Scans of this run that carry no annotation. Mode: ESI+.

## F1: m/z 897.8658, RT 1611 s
+++ (> 33 %) | 600.4884 614.5316 615.4224
++ (8–33 %) | 579.6054 599.9090 601.5264 604.5795 627.5363 640.5156 641.5631

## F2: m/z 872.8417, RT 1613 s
+++ (> 33 %) | 582.4605 604.4068
++ (8–33 %) | 584.4869 606.4212

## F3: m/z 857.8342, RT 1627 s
+++ (> 33 %) | 542.4041 584.4480
++ (8–33 %) | 556.4521 640.5756

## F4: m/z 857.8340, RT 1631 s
+++ (> 33 %) | 542.4385 584.4971
++ (8–33 %) | 556.4518 640.5955
+ (≤ 8 %) | 583.7651

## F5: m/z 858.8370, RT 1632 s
+++ (> 33 %) | 542.4723 543.4586 584.4913 585.5015
++ (8–33 %) | 556.4305 557.4703 640.4779 641.5378

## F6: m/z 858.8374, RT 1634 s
+++ (> 33 %) | 542.4534 543.4150 584.4530 585.4545
++ (8–33 %) | 556.4531 557.4275 640.4706 641.5516

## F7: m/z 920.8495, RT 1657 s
+++ (> 33 %) | 621.4445 862.7607
++ (8–33 %) | 565.1381 575.7305 576.6840 620.6310 633.4924 646.5455 903.6710
+ (≤ 8 %) | 605.5455

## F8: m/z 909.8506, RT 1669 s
+++ (> 33 %) | 599.4858 625.5253 627.3986 653.4573
++ (8–33 %) | 597.5684 603.5351 605.5745 629.4335 631.5989
+ (≤ 8 %) | 575.3960

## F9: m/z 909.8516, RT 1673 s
+++ (> 33 %) | 625.5205 627.4969 653.5089
++ (8–33 %) | 343.8214 597.5040 599.3972 603.4977 605.5365 631.4625 875.8009

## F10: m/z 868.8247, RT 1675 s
+++ (> 33 %) | 580.4833 581.5710
++ (8–33 %) | 579.4525

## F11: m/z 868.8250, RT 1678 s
+++ (> 33 %) | 580.4520 581.4584
++ (8–33 %) | 579.4988

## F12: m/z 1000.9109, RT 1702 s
+++ (> 33 %) | 688.5494
++ (8–33 %) | 578.4590 690.4846
+ (≤ 8 %) | 241.0909 603.6364

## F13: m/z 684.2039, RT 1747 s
+++ (> 33 %) | 428.9235
++ (8–33 %) | 340.9628 355.0678
+ (≤ 8 %) | 221.1571 267.0013 358.7804 444.9638 615.7990

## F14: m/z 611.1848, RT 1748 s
+++ (> 33 %) | 354.9733 356.0132
++ (8–33 %) | 542.7485
+ (≤ 8 %) | 221.1846 222.2002 266.9335 268.0848 282.0522 474.9189 577.9146

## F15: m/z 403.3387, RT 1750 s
+++ (> 33 %) | 266.8994 334.8928
++ (8–33 %) | 276.9557 283.0482 284.2082 344.7883 357.0594
+ (≤ 8 %) | 189.9500 232.9583 318.0379

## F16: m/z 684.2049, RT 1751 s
+++ (> 33 %) | 340.9220 428.9600
++ (8–33 %) | 355.0654
+ (≤ 8 %) | 267.0422 547.6534 615.7266

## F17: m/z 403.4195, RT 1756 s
+++ (> 33 %) | 334.8460
++ (8–33 %) | 266.9424 276.9147 335.8451 345.0132 361.9551
+ (≤ 8 %) | 190.0053 226.8625 265.8542 328.8108

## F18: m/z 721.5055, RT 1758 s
+++ (> 33 %) | 585.9545 652.6860 653.4851
++ (8–33 %) | 506.7670 570.7148 584.8158 616.9602 638.9163 703.9047
+ (≤ 8 %) | 565.0909

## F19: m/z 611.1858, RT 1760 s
+++ (> 33 %) | 354.9774 355.9999
++ (8–33 %) | 542.7734
+ (≤ 8 %) | 267.1110 267.9741 281.0411 282.0287 371.8642 474.9124 577.8319

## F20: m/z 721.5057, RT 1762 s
+++ (> 33 %) | 584.6390 652.8337
++ (8–33 %) | 570.7228
+ (≤ 8 %) | 502.9550 545.7664 585.8594 653.5455 661.0909 674.8582

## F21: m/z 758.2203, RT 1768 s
+++ (> 33 %) | 281.0107 502.9440
++ (8–33 %) | 341.1779 415.0398 429.1498 621.7866 689.6884
+ (≤ 8 %) | 264.7953 298.8533 740.5751

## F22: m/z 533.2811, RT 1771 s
+++ (> 33 %) | 396.8605 464.7625
++ (8–33 %) | 404.8876 515.4977
+ (≤ 8 %) | 329.0060 367.8224 382.8270 433.2837 487.2003 516.3619

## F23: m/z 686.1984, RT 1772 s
+++ (> 33 %) | 429.0176 429.9590 430.9287
++ (8–33 %) | 341.0676 343.0254 355.0165 356.0721 357.1187 617.9702
+ (≤ 8 %) | 669.3463

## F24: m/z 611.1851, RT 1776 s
+++ (> 33 %) | 355.0203 356.0363
++ (8–33 %) | 283.2917 542.6889
+ (≤ 8 %) | 221.1703 267.0091 268.0240 282.0818 371.9543 593.8444

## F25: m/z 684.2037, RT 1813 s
+++ (> 33 %) | 428.9224
++ (8–33 %) | 340.9707 355.0730
+ (≤ 8 %) | 267.0030 280.9427 615.7994 666.8174

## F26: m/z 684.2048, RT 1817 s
+++ (> 33 %) | 340.9945 428.9514
++ (8–33 %) | 354.9713 615.6963
+ (≤ 8 %) | 207.0998 221.0998 267.0361

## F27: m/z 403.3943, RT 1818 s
+++ (> 33 %) | 334.8237
++ (8–33 %) | 189.9793 266.0418 266.9827 277.0427 284.3383 320.9459 344.8465 385.2141
+ (≤ 8 %) | 274.8106

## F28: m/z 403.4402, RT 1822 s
+++ (> 33 %) | 334.8990
++ (8–33 %) | 266.9383 276.9104 284.2730
+ (≤ 8 %) | 175.1683 190.0020 226.9869 317.9542 345.0810 385.3705

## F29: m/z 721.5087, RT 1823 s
+++ (> 33 %) | 570.5072 584.7067 652.8859 653.8801
++ (8–33 %) | 527.2229 662.5005
+ (≤ 8 %) | 462.3636 698.2728

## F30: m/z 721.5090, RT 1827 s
+++ (> 33 %) | 584.8127 652.6522
++ (8–33 %) | 449.9142 653.8061
+ (≤ 8 %) | 504.4546 526.5941 570.9091 595.8182 638.9615

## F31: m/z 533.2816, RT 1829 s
+++ (> 33 %) | 396.7724 464.7859
++ (8–33 %) | 432.1835 474.8181 486.9589 515.5983 516.5380
+ (≤ 8 %) | 336.9492 447.8151 472.8195

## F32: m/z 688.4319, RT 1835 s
+++ (> 33 %) | 343.0831 431.0060 431.8979 432.8792 619.6908 671.2276
++ (8–33 %) | 341.1348 371.2674 430.0464 641.1924

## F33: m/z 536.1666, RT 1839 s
+++ (> 33 %) | 280.9922 502.8560 518.7521
+ (≤ 8 %) | 467.9184

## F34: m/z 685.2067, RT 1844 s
+++ (> 33 %) | 429.0147 429.9808
++ (8–33 %) | 341.1013 342.1203 354.9959 356.0510 548.7330 616.8164
+ (≤ 8 %) | 220.9901 325.1291

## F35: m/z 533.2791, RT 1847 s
+++ (> 33 %) | 396.8620 464.7796
+ (≤ 8 %) | 345.9618 407.9558 433.0433 448.0450 472.5598 475.4054 487.0829 515.0042

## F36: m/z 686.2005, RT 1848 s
+++ (> 33 %) | 429.0356 430.0504 430.9248
++ (8–33 %) | 341.0063 342.0914 343.0571 355.2150 357.0453 549.7933 617.4420

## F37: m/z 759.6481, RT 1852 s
+++ (> 33 %) | 281.0682 282.1332 503.8041
++ (8–33 %) | 265.1498 340.9595 430.0070 502.9176 622.7176 690.9174 691.6678

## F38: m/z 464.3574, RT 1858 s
+++ (> 33 %) | 171.1273
++ (8–33 %) | 395.7840 446.8905
+ (≤ 8 %) | 327.9276

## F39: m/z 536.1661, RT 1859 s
+++ (> 33 %) | 281.0200 502.8418 518.7626
++ (8–33 %) | 467.8062
+ (≤ 8 %) | 399.7997 518.0926

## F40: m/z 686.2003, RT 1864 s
+++ (> 33 %) | 430.9873 617.6309
++ (8–33 %) | 341.0609 342.1717 343.0495 355.0954 357.0591 429.0202 429.9494 549.8757

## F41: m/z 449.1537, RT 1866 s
+++ (> 33 %) | 235.9986 380.7873
++ (8–33 %) | 403.0900
+ (≤ 8 %) | 288.8896 312.8878 388.8844 431.2787 431.8960 432.9582

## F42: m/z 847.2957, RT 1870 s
+++ (> 33 %) | 778.7805 812.7909
++ (8–33 %) | 682.6780 761.9490 779.6761
+ (≤ 8 %) | 311.2727 573.6364 710.9091

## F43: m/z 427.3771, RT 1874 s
+++ (> 33 %) | 129.0607 268.8946
++ (8–33 %) | 111.1231 287.0742
+ (≤ 8 %) | 296.9845 358.9418 386.0147

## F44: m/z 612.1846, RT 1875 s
+++ (> 33 %) | 355.0724 356.0500 357.0815
++ (8–33 %) | 267.0807 269.1045 544.9474
+ (≤ 8 %) | 221.0821 281.1337 283.1526 543.9596

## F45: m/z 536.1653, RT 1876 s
+++ (> 33 %) | 280.9605 502.8249 518.7686
+ (≤ 8 %) | 298.8239 468.9157 476.8411

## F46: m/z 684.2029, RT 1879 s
+++ (> 33 %) | 340.9843 428.9359
++ (8–33 %) | 355.1216
+ (≤ 8 %) | 207.0365 267.0367 280.9970

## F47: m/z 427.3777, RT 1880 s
+++ (> 33 %) | 129.0226 268.8817 287.0760
++ (8–33 %) | 111.0335 296.9706 358.8949
+ (≤ 8 %) | 140.9819 214.9674 381.9695 409.3552

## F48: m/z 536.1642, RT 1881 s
+++ (> 33 %) | 281.0017 502.8603 518.6031 519.1098
++ (8–33 %) | 476.7640

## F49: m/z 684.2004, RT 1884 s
+++ (> 33 %) | 340.9485 428.9525
++ (8–33 %) | 355.0151
+ (≤ 8 %) | 267.1433 666.7381

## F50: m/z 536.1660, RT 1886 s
+++ (> 33 %) | 280.9747 502.8519 518.7527
+ (≤ 8 %) | 298.6823 476.8607 502.3421

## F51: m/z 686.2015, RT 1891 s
+++ (> 33 %) | 343.0827 428.9631 429.9969 430.9304
++ (8–33 %) | 341.0062 342.0616 354.9546 357.1294
+ (≤ 8 %) | 444.8092 504.8198

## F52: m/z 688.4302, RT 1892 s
+++ (> 33 %) | 430.9013 433.0572 619.8402 620.9272
++ (8–33 %) | 340.7660 358.9115 428.3152 580.4973 628.8698 670.9530

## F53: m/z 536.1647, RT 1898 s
+++ (> 33 %) | 281.0238 502.8493 518.7743

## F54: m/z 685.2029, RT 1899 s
+++ (> 33 %) | 428.9308 429.9413
++ (8–33 %) | 341.0606 342.0273 355.0619 356.0831
+ (≤ 8 %) | 221.0837 267.0849 358.7063 639.0423

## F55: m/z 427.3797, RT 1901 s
+++ (> 33 %) | 129.1421 268.8159 286.9333
++ (8–33 %) | 111.1379
+ (≤ 8 %) | 214.9695 251.1749 314.8993 358.8773 408.9109 409.4279

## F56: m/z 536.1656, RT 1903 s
+++ (> 33 %) | 280.9937 502.8333 518.7575

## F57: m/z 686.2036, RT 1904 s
+++ (> 33 %) | 341.0104 429.0305 429.9367 431.0455
++ (8–33 %) | 221.1867 342.0643 342.9351 354.9156 357.0764
+ (≤ 8 %) | 444.9086

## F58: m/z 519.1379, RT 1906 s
+++ (> 33 %) | 280.9489 503.0073
++ (8–33 %) | 415.1997 450.8053 472.7483
+ (≤ 8 %) | 221.1410 360.2224

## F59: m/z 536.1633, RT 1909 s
+++ (> 33 %) | 280.9943 502.8536 518.7469
+ (≤ 8 %) | 298.7584 519.2987

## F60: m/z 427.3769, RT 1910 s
+++ (> 33 %) | 129.0066 268.8906 287.0517
++ (8–33 %) | 111.1265
+ (≤ 8 %) | 251.2702 296.9033 358.8888

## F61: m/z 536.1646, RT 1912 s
+++ (> 33 %) | 281.0112 502.8194 518.7596

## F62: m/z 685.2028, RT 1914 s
+++ (> 33 %) | 429.0019 429.9437
++ (8–33 %) | 341.0284 342.0387 355.0559 356.0565 616.7839
+ (≤ 8 %) | 295.0678 428.4295 638.9211

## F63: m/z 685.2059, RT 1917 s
+++ (> 33 %) | 342.0439 428.9503 429.9177
++ (8–33 %) | 340.9955 355.1148 356.0763
+ (≤ 8 %) | 221.0824 267.8650 445.8543 524.9601

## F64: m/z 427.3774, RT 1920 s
+++ (> 33 %) | 268.9584 287.0466
++ (8–33 %) | 129.0433 409.3054
+ (≤ 8 %) | 140.9918 315.0305

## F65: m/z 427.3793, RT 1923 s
+++ (> 33 %) | 129.1443 268.9518 287.0207
++ (8–33 %) | 111.0865
+ (≤ 8 %) | 251.3049 268.2776 314.9452 358.9133 409.1945

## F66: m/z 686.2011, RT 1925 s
+++ (> 33 %) | 429.9381 431.0088
++ (8–33 %) | 340.9839 343.0135 355.0905 356.0632 357.0524 428.9219
+ (≤ 8 %) | 267.0398 342.0565

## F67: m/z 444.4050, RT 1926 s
+++ (> 33 %) | 231.0163 427.2949
++ (8–33 %) | 222.1003 283.8792 291.8192 384.9491 398.2207 399.0065 402.7751 426.1933

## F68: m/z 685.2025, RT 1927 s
+++ (> 33 %) | 428.9298 429.9349
++ (8–33 %) | 340.9538 342.0664 355.1921 356.1478
+ (≤ 8 %) | 221.0655 616.9927 639.0040

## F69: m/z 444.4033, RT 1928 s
+++ (> 33 %) | 230.9578 427.1638
++ (8–33 %) | 229.0895 298.8589 376.8579 397.8207 399.0062 426.1023
+ (≤ 8 %) | 221.9776 415.7349

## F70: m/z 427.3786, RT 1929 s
+++ (> 33 %) | 128.9799 268.8255 286.9974
++ (8–33 %) | 111.1217 409.3048
+ (≤ 8 %) | 140.9048 301.1307 358.8591 367.7845 380.8628

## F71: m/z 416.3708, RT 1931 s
+++ (> 33 %) | 370.9519
++ (8–33 %) | 255.8882 328.0033 328.9097 347.9752 353.2678 374.7285 398.2313 399.0265
+ (≤ 8 %) | 356.1365

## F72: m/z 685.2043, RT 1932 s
+++ (> 33 %) | 341.0360 428.9187 429.8806
++ (8–33 %) | 342.0851 355.0805 356.0742
+ (≤ 8 %) | 207.0224 268.1211

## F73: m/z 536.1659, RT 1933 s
+++ (> 33 %) | 281.0052 502.8748 518.7426
+ (≤ 8 %) | 298.9604

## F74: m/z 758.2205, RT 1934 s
+++ (> 33 %) | 280.9930 429.0328 502.8388
++ (8–33 %) | 341.0663
+ (≤ 8 %) | 267.0098 355.0992 690.0948

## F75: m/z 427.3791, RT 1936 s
+++ (> 33 %) | 129.0183 268.9104
++ (8–33 %) | 111.1061 287.2029 409.3254
+ (≤ 8 %) | 140.8656 185.1721 251.1533 358.8925

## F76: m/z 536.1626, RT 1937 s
+++ (> 33 %) | 281.0138 502.8232 518.6935
++ (8–33 %) | 519.2539
+ (≤ 8 %) | 298.8368

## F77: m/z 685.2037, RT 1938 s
+++ (> 33 %) | 428.9774 429.9277
++ (8–33 %) | 340.8908 341.9753 354.9987 356.0268
+ (≤ 8 %) | 266.9905 280.7585 325.8921 616.7831

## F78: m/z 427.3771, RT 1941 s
+++ (> 33 %) | 129.0288 268.8223 286.9711
++ (8–33 %) | 111.0900 409.3017
+ (≤ 8 %) | 359.8146 380.8083

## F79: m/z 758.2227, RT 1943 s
+++ (> 33 %) | 281.1089 503.0013
++ (8–33 %) | 341.0162 429.0735 689.8514
+ (≤ 8 %) | 249.0803 355.1730 415.2366 667.7274 697.5003

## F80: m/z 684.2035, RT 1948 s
+++ (> 33 %) | 428.9453
++ (8–33 %) | 340.9292 355.0963
+ (≤ 8 %) | 267.1734 358.7637 666.7443

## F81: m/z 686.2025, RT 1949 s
+++ (> 33 %) | 431.0280
++ (8–33 %) | 341.0418 342.1129 343.1022 355.0866 357.0293 428.9262 429.9091
+ (≤ 8 %) | 221.2531 356.0587

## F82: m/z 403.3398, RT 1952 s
+++ (> 33 %) | 328.8426 334.9295 356.9979 385.0954
++ (8–33 %) | 317.9556 319.0365 342.8544 345.0512 375.6879 385.7622

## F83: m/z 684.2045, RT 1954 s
+++ (> 33 %) | 340.9485 428.9217
++ (8–33 %) | 354.9644
+ (≤ 8 %) | 221.2458 267.0816 281.0860 444.9517

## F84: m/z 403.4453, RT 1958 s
+++ (> 33 %) | 334.9125
++ (8–33 %) | 213.2204 249.1071 258.0541 328.9151 342.8635 361.8547 368.4514 382.8831 385.0408

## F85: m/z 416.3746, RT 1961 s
+++ (> 33 %) | 328.1038 371.1448
++ (8–33 %) | 326.9967 328.9845 347.8052 348.9225 370.1539
+ (≤ 8 %) | 274.9865 356.7462 372.3634

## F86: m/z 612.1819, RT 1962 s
+++ (> 33 %) | 354.9741 355.9915 356.9515
++ (8–33 %) | 266.9681
+ (≤ 8 %) | 269.0249 281.1167 372.9817 417.0958 578.8330 594.8281

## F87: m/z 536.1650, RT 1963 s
+++ (> 33 %) | 280.9962 518.8033
++ (8–33 %) | 502.8482
+ (≤ 8 %) | 298.7739

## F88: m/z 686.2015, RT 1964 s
+++ (> 33 %) | 343.0505 429.0776 430.9453
++ (8–33 %) | 341.1381 342.1527 355.0598 357.1557 429.8922 668.9493
+ (≤ 8 %) | 281.2010

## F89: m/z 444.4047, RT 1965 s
+++ (> 33 %) | 427.0140
++ (8–33 %) | 371.3131 383.9763
+ (≤ 8 %) | 254.8544 267.0447 283.9592 336.7727

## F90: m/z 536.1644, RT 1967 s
+++ (> 33 %) | 281.0111 502.8660 518.7627

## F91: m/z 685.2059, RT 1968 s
+++ (> 33 %) | 340.9205 428.9926 429.9616
++ (8–33 %) | 268.0815 342.0764 355.0769 356.0527
+ (≤ 8 %) | 221.1265 267.1111 616.9630

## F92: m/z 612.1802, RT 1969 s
+++ (> 33 %) | 355.0330 356.0216 357.0410
++ (8–33 %) | 281.1453 283.0966
+ (≤ 8 %) | 220.8598 267.1162 267.9177 282.3099 373.0589

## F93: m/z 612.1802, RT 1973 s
+++ (> 33 %) | 354.9791 355.9606 356.9857
++ (8–33 %) | 372.9543
+ (≤ 8 %) | 267.1248 268.0167 269.0703 281.1167 283.1629 594.6613

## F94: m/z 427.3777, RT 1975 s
+++ (> 33 %) | 129.1727 268.9255 286.9685
+ (≤ 8 %) | 249.0542 359.0458 380.8230 409.2180

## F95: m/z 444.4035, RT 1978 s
+++ (> 33 %) | 426.6707 427.3738
++ (8–33 %) | 230.8706 283.8679 309.0791 338.0973 375.8855 383.7696 398.9272 399.8692

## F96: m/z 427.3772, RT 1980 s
+++ (> 33 %) | 129.0944 268.7346 269.2711 287.0401
++ (8–33 %) | 111.0537 409.4469
+ (≤ 8 %) | 147.1450 265.0522 314.9586 358.7768

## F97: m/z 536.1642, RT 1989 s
+++ (> 33 %) | 281.0117 502.8557 518.7534
+ (≤ 8 %) | 298.8165

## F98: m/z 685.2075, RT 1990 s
+++ (> 33 %) | 428.9953 429.9195
++ (8–33 %) | 341.0718 342.0980 355.1031 356.1245
+ (≤ 8 %) | 266.9970 616.8066

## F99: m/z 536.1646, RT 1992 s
+++ (> 33 %) | 280.9772 502.8517 518.7465
+ (≤ 8 %) | 221.1844

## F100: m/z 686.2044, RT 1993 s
+++ (> 33 %) | 343.0463 429.0159 430.9801
++ (8–33 %) | 341.0634 342.0191 355.0934 357.0711 429.8912 668.6993
+ (≤ 8 %) | 358.9167

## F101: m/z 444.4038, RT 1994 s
+++ (> 33 %) | 375.9763 398.0187 426.8133 427.3784
++ (8–33 %) | 293.1340 307.8701 376.8409 383.9039 400.0414 402.7263

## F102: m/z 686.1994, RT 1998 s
+++ (> 33 %) | 429.0449 429.9945 431.0059
++ (8–33 %) | 341.0453 342.0208 343.0313 355.1375 357.0359
+ (≤ 8 %) | 295.2246 446.4048

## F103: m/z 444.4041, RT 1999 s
+++ (> 33 %) | 427.1973
++ (8–33 %) | 230.8792 283.9708 308.7708 362.1001 375.9380 376.8242 435.1755
+ (≤ 8 %) | 307.8148 397.8253

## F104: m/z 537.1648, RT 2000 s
+++ (> 33 %) | 503.8472 519.7551
++ (8–33 %) | 281.0975 282.0685
+ (≤ 8 %) | 468.7871

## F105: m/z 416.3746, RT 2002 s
+++ (> 33 %) | 371.0262
++ (8–33 %) | 259.1667 328.1037 329.0315
+ (≤ 8 %) | 255.9868 317.0947 345.9047 356.7759 371.9507 398.9825

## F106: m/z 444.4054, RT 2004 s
+++ (> 33 %) | 427.2964
++ (8–33 %) | 383.7809 397.7721 399.0568 426.7474
+ (≤ 8 %) | 222.1381 331.0410 376.1376 408.8645 426.2320

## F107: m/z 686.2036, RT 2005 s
+++ (> 33 %) | 429.8631 430.9510
++ (8–33 %) | 341.0798 343.1147 354.9638 356.1229 357.1118 429.0022
+ (≤ 8 %) | 267.0549 342.1321

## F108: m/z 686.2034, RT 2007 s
+++ (> 33 %) | 428.9142 430.9332
++ (8–33 %) | 341.1443 343.0794 356.0253 357.0474 430.0461
+ (≤ 8 %) | 207.1861 342.2849 355.2626

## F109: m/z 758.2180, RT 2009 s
+++ (> 33 %) | 281.0982 429.0861 502.8591
++ (8–33 %) | 341.1216 355.1448 415.0948 723.8328
+ (≤ 8 %) | 249.0415 265.0442 739.6266

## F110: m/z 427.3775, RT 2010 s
+++ (> 33 %) | 129.0217 268.9614 287.0075
++ (8–33 %) | 409.1945
+ (≤ 8 %) | 265.0064 267.0194 358.7815 380.8318 409.9759

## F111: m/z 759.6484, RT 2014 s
+++ (> 33 %) | 281.1268 282.0004 355.0732 430.1603 503.3492 504.0621
++ (8–33 %) | 221.0901 356.0801 428.9875 740.0476

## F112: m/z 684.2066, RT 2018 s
+++ (> 33 %) | 340.9431 428.9161
++ (8–33 %) | 355.0261

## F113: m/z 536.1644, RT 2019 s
+++ (> 33 %) | 280.9844 502.8644 518.6944
++ (8–33 %) | 519.2215
+ (≤ 8 %) | 298.7097

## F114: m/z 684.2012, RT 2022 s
+++ (> 33 %) | 428.9466
++ (8–33 %) | 340.9715 354.8923
+ (≤ 8 %) | 221.0684 267.0095 358.7394 445.0817

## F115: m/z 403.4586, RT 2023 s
+++ (> 33 %) | 334.9363
++ (8–33 %) | 251.0569 258.1090 328.9846 357.0093 382.9120 384.9499
+ (≤ 8 %) | 227.1390 252.9515 321.8595

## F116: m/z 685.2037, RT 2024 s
+++ (> 33 %) | 428.9666 429.9492
++ (8–33 %) | 282.0717 341.0747 342.1265 355.0511 356.1622
+ (≤ 8 %) | 266.9030 359.7857 445.9824

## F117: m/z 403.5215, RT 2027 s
+++ (> 33 %) | 334.8086
++ (8–33 %) | 328.8167 357.0008
+ (≤ 8 %) | 243.0944 253.0175 319.0522 320.8637 342.9160 360.8063 385.0492

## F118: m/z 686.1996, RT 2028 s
+++ (> 33 %) | 428.9852 430.9566
++ (8–33 %) | 341.0327 341.9120 343.0923 357.1418 429.9496
+ (≤ 8 %) | 267.0176 356.0398 617.8297

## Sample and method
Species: Mus musculus
Instrument: LTQ-FT Thermo Scientific
Preparation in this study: Lipid droplets isolated from mouse liver, lipids extracted, diluted 1:50 for TG and 1:3 for phospholipids; reverse-phase C18 UHPLC (Hypersil GOLD) with positive ESI on LTQ-FT Ultra.
Genotype: wild type
Material: hepatocyte lipid droplets
Method: TG positive mode LC-MS, LTQ ion trap
Treatment: fed normal chow diet
Project: MetaboLights MTBLS26 - GNPS Lipidomic analysis of lipid droplets from murine hepatocytes reveals distinct signatures for nutritional stress.
Tags: murine
